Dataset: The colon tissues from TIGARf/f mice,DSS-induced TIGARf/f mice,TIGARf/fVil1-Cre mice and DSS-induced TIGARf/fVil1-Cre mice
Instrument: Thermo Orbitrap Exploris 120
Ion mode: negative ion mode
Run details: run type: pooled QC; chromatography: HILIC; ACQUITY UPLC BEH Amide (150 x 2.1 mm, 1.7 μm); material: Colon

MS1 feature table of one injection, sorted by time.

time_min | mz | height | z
11.09 | 95.0251 | 3.6e4 | -
11.11 | 115.0401 | 3.4e4 | -
11.11 | 112.0517 | 6.2e4 | -
11.11 | 143.1078 | 6.0e4 | -
11.11 | 76.9700 | 5.2e4 | -
11.12 | 78.9590 | 2.8e5 | -
11.12 | 109.0156 | 6.1e4 | -
11.12 | 98.0248 | 5.7e4 | -
11.12 | 119.9470 | 3.2e4 | -
11.13 | 92.0254 | 6.1e4 | -
11.14 | 101.0608 | 7.4e4 | -
11.14 | 136.0265 | 5.5e4 | -
11.14 | 115.0037 | 4.4e4 | -
11.14 | 126.0309 | 3.7e4 | -
11.14 | 95.0251 | 3.7e4 | -
11.14 | 108.0316 | 3.4e4 | 1
11.15 | 115.0401 | 3.4e4 | -
11.16 | 75.0088 | 7.5e4 | -
11.16 | 118.9926 | 4.9e4 | -
11.17 | 76.9700 | 5.2e4 | -
11.17 | 136.0265 | 5.1e4 | -
11.19 | 155.0017 | 8.7e4 | -
11.19 | 115.0401 | 3.6e4 | -
11.19 | 73.0295 | 1.4e5 | -
11.19 | 146.9584 | 3.2e4 | -
11.20 | 101.0244 | 1.2e5 | -
11.20 | 76.9700 | 5.4e4 | -
11.20 | 95.0251 | 3.5e4 | -
11.21 | 112.0153 | 7.4e4 | -
11.21 | 112.0517 | 5.8e4 | -
11.21 | 136.0265 | 5.1e4 | -
11.22 | 78.9591 | 2.8e5 | -
11.22 | 95.0251 | 4.1e4 | -
11.23 | 109.0156 | 6.1e4 | -
11.23 | 118.0159 | 5.2e4 | -
11.23 | 126.0309 | 3.9e4 | -
11.25 | 88.9880 | 5.6e4 | -
11.25 | 78.9590 | 2.8e5 | -
11.25 | 98.0248 | 5.6e4 | -
11.26 | 118.0160 | 3.7e4 | -
11.27 | 148.9701 | 5.3e4 | -
11.28 | 73.0295 | 1.4e5 | -
11.28 | 127.0013 | 3.6e4 | 1
11.29 | 94.9806 | 2.5e5 | -
11.29 | 126.0309 | 3.8e4 | -
11.29 | 116.9286 | 2.6e5 | -
11.29 | 155.0017 | 9.0e4 | -
11.29 | 118.9926 | 5.0e4 | -
11.29 | 95.0251 | 3.8e4 | -
11.30 | 99.0064 | 8.0e4 | -
11.30 | 76.9700 | 5.3e4 | -
11.30 | 115.0401 | 3.6e4 | -
11.31 | 118.0159 | 5.1e4 | -
11.32 | 112.0153 | 7.2e4 | 1
11.32 | 92.0254 | 6.6e4 | -
11.32 | 148.9701 | 5.8e4 | -
11.33 | 78.9591 | 2.6e5 | -
11.33 | 75.0088 | 8.2e4 | -
11.33 | 111.0200 | 5.3e4 | -
11.34 | 73.0295 | 1.4e5 | -
11.34 | 80.0016 | 8.1e4 | -
11.34 | 115.0401 | 3.8e4 | -
11.35 | 89.0244 | 3.0e5 | -
11.35 | 112.0153 | 7.6e4 | -
11.35 | 127.0013 | 3.7e4 | -
11.35 | 147.9630 | 3.6e4 | -
11.35 | 146.9588 | 3.3e4 | -
11.36 | 99.0064 | 7.8e4 | -
11.36 | 112.0517 | 5.9e4 | -
11.36 | 115.0401 | 3.7e4 | -
11.36 | 101.0608 | 7.6e4 | -
11.36 | 127.0149 | 3.6e4 | -
11.37 | 111.0200 | 5.2e4 | -
11.37 | 117.9287 | 3.2e4 | -
11.37 | 118.9926 | 5.1e4 | -
11.38 | 101.0244 | 5.7e4 | -
11.40 | 76.9700 | 6.2e4 | -
11.41 | 112.0153 | 7.0e4 | -
11.41 | 112.9993 | 4.6e4 | -
11.42 | 101.0608 | 8.2e4 | -
11.42 | 92.0254 | 7.1e4 | -
11.42 | 118.0159 | 5.1e4 | -
11.43 | 80.0016 | 7.6e4 | -
11.43 | 95.0251 | 4.2e4 | -
11.44 | 96.0091 | 3.4e4 | -
11.44 | 89.0244 | 2.7e5 | -
11.44 | 98.0248 | 5.8e4 | -
11.44 | 73.0295 | 1.4e5 | -
11.44 | 112.0517 | 6.1e4 | -
11.45 | 101.0244 | 4.5e4 | -
11.46 | 94.9806 | 3.0e5 | -
11.46 | 93.0207 | 2.8e5 | -
11.46 | 118.0159 | 3.7e4 | -
11.46 | 118.9926 | 5.1e4 | -
11.46 | 95.0251 | 4.1e4 | -
11.46 | 91.0302 | 3.7e4 | -
11.47 | 155.0017 | 1.1e5 | -
11.47 | 148.9702 | 4.9e4 | -
11.48 | 101.0608 | 9.2e4 | -
11.48 | 130.9922 | 6.4e4 | -
11.48 | 117.9287 | 4.1e4 | -
11.49 | 92.0254 | 6.9e4 | -
11.50 | 112.0153 | 7.2e4 | -
11.50 | 95.0251 | 4.1e4 | -
11.51 | 108.0316 | 3.4e4 | -
11.52 | 143.1078 | 7.9e4 | -
11.52 | 80.0016 | 7.7e4 | -
11.53 | 76.9700 | 6.6e4 | -
11.54 | 101.0608 | 1.0e5 | -
11.54 | 96.0091 | 4.3e4 | -
11.55 | 89.0244 | 2.3e5 | -
11.55 | 155.0017 | 1.0e5 | -
11.55 | 80.0016 | 6.5e4 | -
11.56 | 73.0295 | 1.5e5 | -
11.56 | 143.1078 | 8.2e4 | -
11.57 | 117.9287 | 3.4e4 | -
11.57 | 130.9922 | 5.8e4 | -
11.57 | 119.9470 | 4.8e4 | -
11.57 | 118.9928 | 4.4e4 | -
11.58 | 89.0244 | 2.2e5 | -
11.58 | 101.0608 | 1.1e5 | -
11.60 | 89.0244 | 2.1e5 | -
11.60 | 134.8947 | 1.1e5 | -
11.60 | 112.0153 | 6.8e4 | -
11.60 | 96.0091 | 4.6e4 | -
11.61 | 98.0248 | 5.5e4 | -
11.61 | 95.0251 | 4.1e4 | -
11.63 | 80.0016 | 8.1e4 | -
11.63 | 118.0160 | 5.2e4 | -
11.63 | 91.0302 | 3.5e4 | -
11.63 | 112.0517 | 7.0e4 | -
11.64 | 101.0608 | 1.2e5 | -
11.64 | 119.9470 | 4.9e4 | -
11.65 | 118.9926 | 4.3e4 | -
11.66 | 99.0064 | 5.9e4 | -
11.66 | 96.0091 | 5.0e4 | -
11.66 | 117.9287 | 3.3e4 | -
11.67 | 101.0608 | 1.3e5 | -
11.67 | 143.1078 | 9.1e4 | -
11.67 | 130.9922 | 6.0e4 | -
11.69 | 112.0153 | 7.4e4 | -
11.69 | 109.0156 | 6.6e4 | -
11.69 | 108.0316 | 3.5e4 | -
11.70 | 112.0517 | 7.7e4 | -
11.70 | 96.0091 | 5.0e4 | -
11.70 | 92.0254 | 6.6e4 | -
11.70 | 112.9225 | 4.9e4 | -
11.71 | 135.0425 | 1.3e5 | -
11.71 | 112.9993 | 4.4e4 | -
11.74 | 76.9700 | 6.5e4 | -
11.74 | 73.0295 | 1.6e5 | -
11.74 | 101.0608 | 1.3e5 | -
11.74 | 134.8947 | 9.7e4 | -
11.75 | 116.9286 | 2.7e5 | -
11.75 | 143.1078 | 1.0e5 | -
11.75 | 119.9470 | 5.4e4 | -
11.76 | 73.0295 | 1.6e5 | -
11.76 | 78.9591 | 3.7e4 | -
11.76 | 101.0608 | 1.4e5 | -
11.76 | 112.0517 | 7.8e4 | -
11.76 | 98.0248 | 5.1e4 | -
11.78 | 119.9470 | 5.6e4 | -
11.80 | 143.1078 | 1.1e5 | -
11.80 | 80.0016 | 8.3e4 | -
11.80 | 112.0153 | 7.5e4 | -
11.80 | 98.0248 | 5.2e4 | -
11.80 | 112.9225 | 4.8e4 | -
11.81 | 112.0517 | 8.2e4 | -
11.81 | 96.0091 | 6.1e4 | -
11.82 | 73.0295 | 1.7e5 | -
11.82 | 101.0608 | 1.4e5 | -
11.83 | 94.9806 | 3.1e5 | -
11.83 | 116.9286 | 2.8e5 | -
11.83 | 134.8948 | 9.3e4 | -
11.83 | 76.9700 | 7.4e4 | -
11.83 | 130.9922 | 6.5e4 | -
11.83 | 80.0016 | 7.3e4 | -
11.84 | 134.0474 | 7.1e4 | -
11.84 | 119.9470 | 6.2e4 | -
11.85 | 96.0091 | 6.6e4 | -
11.85 | 112.0153 | 7.0e4 | -
11.85 | 75.0088 | 3.3e4 | -
11.86 | 95.0251 | 3.9e4 | -
11.87 | 92.0254 | 6.0e4 | -
11.88 | 112.0517 | 8.4e4 | -
11.88 | 112.0153 | 7.8e4 | -
11.88 | 95.0253 | 3.6e4 | -
11.88 | 101.0608 | 1.5e5 | -
11.88 | 145.0268 | 5.6e4 | -
11.90 | 112.9993 | 4.7e4 | -
11.90 | 119.0238 | 3.4e4 | 1
11.90 | 104.0129 | 3.3e4 | -
11.91 | 73.0295 | 1.7e5 | -
11.91 | 98.0248 | 5.0e4 | -
11.91 | 148.9702 | 3.4e4 | -
11.91 | 134.8947 | 1.0e5 | -
11.92 | 96.0091 | 7.5e4 | -
11.92 | 73.0295 | 1.7e5 | -
11.92 | 112.0153 | 7.5e4 | -
11.92 | 119.9470 | 6.7e4 | -
11.93 | 143.1078 | 1.4e5 | -
11.93 | 95.0251 | 4.1e4 | -
11.93 | 91.0302 | 3.2e4 | -
11.95 | 101.0608 | 1.6e5 | -
11.95 | 89.0244 | 9.6e4 | -
11.96 | 73.0295 | 1.8e5 | -
11.97 | 119.9470 | 7.2e4 | -
11.97 | 91.0302 | 3.2e4 | -
11.97 | 112.0153 | 7.7e4 | -
11.98 | 80.0016 | 9.1e4 | -
11.98 | 96.0091 | 7.5e4 | -
11.99 | 109.0156 | 7.0e4 | -
11.99 | 104.0129 | 3.3e4 | -
12.00 | 112.0517 | 8.7e4 | -
12.00 | 117.9287 | 3.9e4 | -
12.01 | 143.1078 | 1.6e5 | -
12.01 | 130.9922 | 8.3e4 | -
12.01 | 93.0095 | 8.0e4 | -
12.02 | 76.9700 | 1.0e5 | -
12.02 | 98.0248 | 5.2e4 | -
12.02 | 95.0251 | 3.9e4 | -
12.02 | 101.0608 | 1.7e5 | -
12.03 | 135.0430 | 1.3e5 | -
12.03 | 112.0517 | 8.4e4 | -
12.05 | 91.0302 | 3.5e4 | -
12.05 | 96.0091 | 8.0e4 | -
12.07 | 112.0517 | 8.2e4 | -
12.07 | 112.0153 | 8.0e4 | -
12.07 | 95.0251 | 3.9e4 | -
12.08 | 80.0016 | 9.2e4 | -
12.08 | 119.9470 | 8.3e4 | -
12.09 | 143.1078 | 1.9e5 | -
12.09 | 73.0295 | 1.9e5 | -
12.09 | 101.0608 | 1.8e5 | -
12.09 | 76.9700 | 1.2e5 | -
12.09 | 134.8947 | 1.1e5 | -
12.10 | 92.0254 | 6.2e4 | 1
12.10 | 117.9287 | 4.7e4 | -
12.11 | 80.0016 | 8.8e4 | -
12.11 | 135.0427 | 1.4e5 | -
12.11 | 104.0128 | 3.4e4 | -
12.12 | 96.0091 | 8.1e4 | -
12.13 | 73.0295 | 1.9e5 | -
12.13 | 101.0608 | 1.9e5 | -
12.14 | 121.9440 | 3.3e4 | -
12.14 | 119.9470 | 9.6e4 | -
12.15 | 112.0153 | 7.8e4 | -
12.15 | 117.9287 | 4.8e4 | -
12.16 | 76.9700 | 1.4e5 | -
12.16 | 135.0429 | 1.3e5 | -
12.16 | 112.0517 | 7.7e4 | -
12.16 | 104.0128 | 3.5e4 | -
12.18 | 119.9470 | 9.7e4 | -
12.18 | 118.0160 | 6.4e4 | -
12.18 | 95.0251 | 4.7e4 | -
12.19 | 92.0254 | 6.4e4 | -
12.19 | 104.0128 | 3.5e4 | -
12.20 | 112.0153 | 8.2e4 | -
12.20 | 73.0295 | 2.1e5 | -
12.20 | 101.0608 | 2.0e5 | -
12.22 | 132.8679 | 4.2e4 | -
12.23 | 112.0517 | 7.4e4 | -
12.23 | 134.8947 | 1.3e5 | -
12.23 | 119.9470 | 1.1e5 | -
12.23 | 98.0248 | 5.1e4 | -
12.23 | 143.1078 | 2.8e5 | -
12.23 | 96.0091 | 8.3e4 | -
12.25 | 112.0517 | 7.3e4 | -
12.25 | 84.9907 | 1.2e5 | -
12.25 | 115.0765 | 3.7e4 | -
12.25 | 104.0129 | 3.2e4 | -
12.26 | 119.9470 | 1.1e5 | -
12.26 | 87.0451 | 3.6e4 | -
12.27 | 73.0294 | 2.4e5 | -
12.27 | 135.0428 | 1.4e5 | -
12.27 | 117.9287 | 5.3e4 | -
12.27 | 119.0238 | 3.6e4 | -
12.29 | 112.0517 | 6.6e4 | -
12.29 | 95.0251 | 4.4e4 | -
12.30 | 98.0248 | 4.7e4 | -
12.31 | 136.8917 | 4.8e4 | -
12.31 | 91.0302 | 4.0e4 | -
12.32 | 119.9470 | 1.2e5 | -
12.33 | 134.8947 | 1.5e5 | -
12.33 | 117.9287 | 5.5e4 | -
12.33 | 98.0248 | 5.1e4 | -
12.35 | 92.0254 | 5.9e4 | -
12.35 | 111.0088 | 3.4e4 | -
12.35 | 73.0295 | 3.0e5 | -
12.35 | 104.0128 | 3.3e4 | -
12.36 | 101.0608 | 2.3e5 | -
12.36 | 119.9470 | 1.3e5 | -
12.36 | 96.0091 | 8.1e4 | -
12.37 | 109.0156 | 7.1e4 | -
12.37 | 119.0238 | 3.3e4 | -
12.37 | 90.0098 | 3.2e4 | -
12.38 | 135.0430 | 1.4e5 | -
12.38 | 92.0254 | 6.2e4 | -
12.38 | 95.0251 | 4.9e4 | -
12.38 | 123.9021 | 4.6e4 | -
12.38 | 80.9168 | 3.3e4 | -
12.39 | 96.0091 | 8.3e4 | -
12.40 | 101.0608 | 2.4e5 | -
12.40 | 119.9470 | 1.4e5 | -
12.40 | 76.9700 | 1.9e5 | -
12.40 | 87.0451 | 4.3e4 | -
12.41 | 120.0166 | 3.2e4 | -
12.41 | 134.0473 | 1.0e5 | -
12.42 | 115.0765 | 5.6e4 | -
12.42 | 121.9441 | 5.3e4 | -
12.44 | 119.9470 | 1.5e5 | -
12.44 | 121.9444 | 5.3e4 | -
12.45 | 155.0017 | 9.2e4 | -
12.45 | 129.0558 | 6.6e4 | -
12.45 | 72.9931 | 3.7e4 | -
12.46 | 112.0153 | 8.5e4 | -
12.47 | 98.0248 | 5.6e4 | -
12.47 | 134.9731 | 3.8e4 | -
12.48 | 119.9470 | 1.4e5 | -
12.48 | 116.9725 | 3.4e4 | -
12.48 | 120.0166 | 6.8e4 | -
12.49 | 112.0153 | 9.5e4 | -
12.49 | 89.0244 | 7.6e4 | -
12.49 | 118.0160 | 6.1e4 | -
12.49 | 122.9758 | 5.6e4 | -
12.49 | 88.0040 | 4.0e4 | -
12.49 | 119.0236 | 3.4e4 | -
12.50 | 98.0248 | 6.4e4 | -
12.50 | 95.9802 | 1.1e5 | -
12.51 | 129.0557 | 9.9e4 | -
12.51 | 84.9907 | 8.3e4 | -
12.52 | 154.9474 | 6.2e4 | -
12.53 | 87.0087 | 3.9e4 | -
12.53 | 90.0098 | 3.3e4 | -
12.54 | 91.0302 | 5.2e4 | 1
12.55 | 84.9907 | 1.3e5 | -
12.55 | 96.9762 | 5.0e4 | -
12.56 | 96.0203 | 2.0e5 | -
12.56 | 75.0088 | 8.6e4 | -
12.56 | 120.0166 | 8.1e4 | 1
12.56 | 98.0248 | 6.4e4 | -
12.56 | 96.9776 | 4.3e4 | -
12.56 | 104.0129 | 4.0e4 | -
12.56 | 90.0098 | 3.7e4 | -
12.56 | 79.0176 | 3.4e4 | -
12.57 | 114.9341 | 1.8e5 | -
12.58 | 112.0153 | 1.2e5 | -
12.59 | 101.0608 | 2.6e5 | -
12.59 | 89.0244 | 9.3e4 | -
12.59 | 102.0098 | 4.1e4 | -
12.59 | 137.0276 | 3.7e4 | -
12.60 | 96.0093 | 6.2e4 | -
12.60 | 78.9189 | 1.9e5 | -
12.61 | 112.0153 | 1.2e5 | -
12.62 | 155.0018 | 1.9e5 | -
12.62 | 78.9189 | 2.0e5 | -
12.62 | 118.0159 | 6.2e4 | -
12.63 | 72.9931 | 6.4e4 | -
12.63 | 98.9491 | 5.9e4 | -
12.63 | 91.0302 | 4.4e4 | -
12.63 | 102.0098 | 4.4e4 | -
12.64 | 112.0517 | 4.4e4 | -
12.64 | 118.9926 | 3.6e4 | -
12.65 | 83.0251 | 1.2e5 | -
12.65 | 118.9270 | 1.2e5 | -
12.65 | 90.0098 | 3.6e4 | -
12.65 | 118.9328 | 3.2e4 | -
12.66 | 93.0095 | 1.6e5 | -
12.66 | 146.9262 | 1.1e5 | -
12.66 | 130.9312 | 7.6e4 | -
12.66 | 91.0302 | 5.0e4 | -
12.66 | 87.0087 | 4.9e4 | -
12.66 | 119.0237 | 4.1e4 | -
12.67 | 115.0765 | 1.1e5 | -
12.67 | 98.0248 | 6.7e4 | -
12.67 | 109.0156 | 8.0e4 | -
12.67 | 80.9652 | 3.5e4 | -
12.68 | 112.0153 | 1.4e5 | -
12.68 | 79.0176 | 3.8e4 | -
12.69 | 119.9761 | 4.0e4 | -
12.69 | 118.9926 | 3.7e4 | -
12.71 | 101.0608 | 2.7e5 | -
12.71 | 129.0557 | 1.5e5 | -
12.71 | 122.9758 | 8.4e4 | -
12.71 | 84.9907 | 1.4e5 | -
12.71 | 108.0316 | 4.5e4 | -
12.72 | 75.0088 | 9.8e4 | -
12.72 | 89.0244 | 9.2e4 | -
12.74 | 112.0153 | 1.3e5 | -
12.74 | 118.0160 | 6.8e4 | -
12.74 | 98.0248 | 6.7e4 | -
12.74 | 91.0302 | 4.6e4 | -
12.74 | 104.0129 | 4.0e4 | -
12.74 | 119.0237 | 3.9e4 | -
12.75 | 157.1234 | 1.6e5 | -
12.76 | 96.0203 | 2.0e5 | -
12.76 | 122.9758 | 8.8e4 | -
12.76 | 79.0176 | 3.5e4 | -
12.76 | 121.9440 | 3.4e4 | -
12.76 | 78.9189 | 2.1e5 | -
